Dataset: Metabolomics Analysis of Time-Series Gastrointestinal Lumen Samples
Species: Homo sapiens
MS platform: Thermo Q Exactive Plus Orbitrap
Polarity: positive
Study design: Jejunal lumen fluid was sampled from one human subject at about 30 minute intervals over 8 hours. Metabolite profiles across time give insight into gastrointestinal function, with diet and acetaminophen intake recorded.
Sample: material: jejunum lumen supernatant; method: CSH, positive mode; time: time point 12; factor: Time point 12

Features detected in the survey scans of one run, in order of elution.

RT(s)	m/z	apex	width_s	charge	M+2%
225	228.1969	1.3e5	4	-	-
225	167.0347	1.3e5	8	-	-
225	486.4323	1.2e5	1	-	-
225	382.3806	1.1e6	3	1	-
225	140.0687	5.6e5	3	-	-
225	734.5373	4.1e5	2	1	-
225	214.0296	3.4e5	4	-	-
225	476.3306	3.0e5	3	-	-
225	321.3164	2.7e5	2	-	-
225	425.4481	2.5e5	3	-	-
225	336.2523	2.4e5	4	-	-
225	751.5647	2.4e5	2	-	-
225	814.5619	2.3e5	2	-	-
225	376.2990	2.1e5	4	-	-
225	756.5196	2.1e5	2	1	-
225	560.4247	1.9e5	2	1	-
225	755.5631	1.7e5	2	-	-
225	297.2632	1.5e5	4	-	-
225	352.2472	1.5e5	3	-	-
225	428.3127	1.4e5	2	-	-
226	320.2574	2.7e5	40	1	-
226	439.4635	2.6e5	3	-	-
226	228.1057	2.3e5	72	-	-
226	355.3696	1.4e5	2	-	-
226	774.5661	1.3e5	4	-	-
226	216.9236	4.4e5	48	-	-
226	702.2162	2.8e5	3	1	66
226	796.5485	1.4e5	1	-	-
226	394.2946	1.2e5	5	-	-
227	259.1485	5.8e5	104	1	-
227	158.9647	2.8e5	21	-	-
227	343.3333	2.5e5	62	-	-
227	298.2753	1.3e5	10	-	-
227	341.3177	1.6e5	11	-	-
228	214.1000	9.6e5	79	-	-
228	442.4270	6.9e5	3	1	-
228	198.1966	1.2e5	4	-	-
228	435.3234	7.3e5	9	-	-
228	419.3509	4.3e5	3	1	-
228	415.2742	2.6e5	23	-	-
